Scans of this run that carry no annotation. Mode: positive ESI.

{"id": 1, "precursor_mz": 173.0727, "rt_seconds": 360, "mass_to_charge": [173.0692,159.0860,147.0583,146.0753,136.0578,132.0732,130.0643,129.0391,128.0463,114.1004,105.0648,104.0550,103.0448,102.0515,101.0362,98.0161,97.0567,96.0459], "y": [27.78,39.82,82.42,42.60,40.75,33.33,57.42,90.72,33.33,44.43,53.71,59.28,44.43,100.00,37.04,41.67,41.67,37.04]}

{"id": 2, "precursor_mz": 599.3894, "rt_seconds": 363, "mass_to_charge": [599.3873,575.1958,407.0764,402.1159,356.1253,353.1036,341.3294,339.1464,317.1021,315.0822,301.1219,298.2017,285.1828,281.0688,276.0951,123.1126,115.0340,102.0877], "y": [100.00,5.74,13.76,4.14,4.07,4.94,3.94,4.41,5.74,4.28,14.56,6.74,6.15,4.21,6.01,8.35,4.41,6.15]}

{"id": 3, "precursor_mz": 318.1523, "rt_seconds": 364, "mass_to_charge": [316.1293,302.1795,299.1099,287.0270,272.1075,271.1143,258.1009,257.0811,256.0930,253.0962,250.0918,151.0817,130.0644,126.0761,122.0620,108.0474,106.0569,102.0943], "y": [100.00,44.16,54.31,19.62,33.19,22.26,21.13,19.25,20.00,29.42,45.27,19.25,38.86,21.13,25.65,32.08,32.08,42.63]}

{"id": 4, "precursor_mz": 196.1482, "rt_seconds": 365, "mass_to_charge": [169.1314,154.0746,153.0641,147.0926,138.0761,135.0860,132.0611,131.0592,124.1158,122.0704,109.0847,108.0738,107.0593,106.0690,100.0745,99.0614,98.0553,94.0623], "y": [15.83,15.34,8.02,8.16,7.32,22.30,8.37,8.87,29.76,33.01,13.16,7.11,9.92,8.87,20.13,13.59,100.00,7.53]}

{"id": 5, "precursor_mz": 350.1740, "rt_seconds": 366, "mass_to_charge": [350.1692,348.1349,335.1354,334.2008,333.1336,327.0604,318.1736,308.1123,289.1055,285.1249,283.1165,278.1042,201.1024,159.0973,137.0454,124.0389,123.0777,96.0401], "y": [100.00,24.96,7.68,15.19,14.88,8.00,7.84,8.96,12.80,10.24,7.84,8.96,16.32,9.92,7.68,7.68,11.52,12.64]}

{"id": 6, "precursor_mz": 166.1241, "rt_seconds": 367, "mass_to_charge": [148.1033,133.0953,125.0710,123.0797,122.0658,120.0672,118.0684,112.0695,110.0545,108.0831,106.0559,105.0661,94.0593,93.0509,92.0488], "y": [14.18,10.81,16.21,10.47,15.20,16.21,18.92,10.81,12.16,22.97,7.43,100.00,42.24,26.68,10.81]}

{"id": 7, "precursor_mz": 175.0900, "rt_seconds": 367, "mass_to_charge": [161.0972,158.0579,145.0845,133.9313,130.0667,129.0539,128.0451,121.0494,118.0816,116.0469,106.0469,104.0472,103.0519,102.0423,91.0550], "y": [4.52,9.25,4.62,6.68,70.80,8.22,4.01,4.21,4.11,5.55,9.35,7.09,100.00,28.37,6.27]}

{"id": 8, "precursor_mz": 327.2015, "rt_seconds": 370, "mass_to_charge": [325.2757,325.1334,310.1399,309.1128,308.1411,295.1650,293.0788,281.1529,279.1223,277.1510,270.1228,147.0480,130.0599,124.0516,118.0643,117.0624,108.0792,96.0402], "y": [18.93,26.76,10.52,25.24,20.84,100.00,12.43,11.47,9.56,10.71,13.57,18.36,13.00,9.56,9.56,17.40,25.44,16.25]}

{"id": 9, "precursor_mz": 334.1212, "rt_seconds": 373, "mass_to_charge": [332.1587,317.1116,315.1268,302.1259,271.1330,270.1228,218.0977,170.0587,159.0625,141.0755,131.0657,130.0612,123.0798,118.0641,117.0545,113.0311,110.0604,94.0267], "y": [23.90,8.67,6.77,7.46,11.19,100.00,4.72,5.71,5.55,4.72,5.33,16.21,16.82,6.54,4.57,10.12,5.40,7.38]}

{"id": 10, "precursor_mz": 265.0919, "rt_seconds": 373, "mass_to_charge": [263.1177,201.2169,147.0912,145.0737,130.0637,124.0755,123.0674,121.0619,120.0759,116.0560,110.0473,108.0958,107.0529,104.0401,103.0548,100.0667,99.0661,96.0373], "y": [68.01,37.69,38.51,30.32,29.50,30.32,50.00,36.05,35.25,34.43,30.32,36.87,43.43,37.69,100.00,39.33,34.43,43.43]}

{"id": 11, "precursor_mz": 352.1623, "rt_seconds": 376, "mass_to_charge": [352.1580,350.1551,336.1490,334.1499,316.1109,315.1147,274.1043,270.1265,269.0978,263.0663,257.0941,158.0684,133.0906,130.0686,129.0665,127.1071,122.0636,119.0303], "y": [100.00,38.77,14.76,13.98,10.43,9.64,27.17,21.85,16.14,14.37,10.04,12.21,9.45,10.24,12.99,10.04,9.45,17.91]}

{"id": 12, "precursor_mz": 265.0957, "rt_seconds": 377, "mass_to_charge": [263.1293,204.1297,187.0811,180.1425,176.1383,133.0450,128.0679,121.0728,119.0883,110.0158,109.0297,105.0371,103.0523,100.0715,99.0575,98.0644,93.0536,91.0468], "y": [53.05,25.00,16.66,21.49,16.23,17.99,22.81,30.70,17.99,16.23,17.54,32.89,100.00,15.79,17.99,17.54,20.62,15.79]}

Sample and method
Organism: Bacillus subtilis
Instrument: micrOTOF-Q II
Extract: ethyl acetate
Medium: A1 liquid medium
Material: bacterial culture extract
Insecticidal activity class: A
Method: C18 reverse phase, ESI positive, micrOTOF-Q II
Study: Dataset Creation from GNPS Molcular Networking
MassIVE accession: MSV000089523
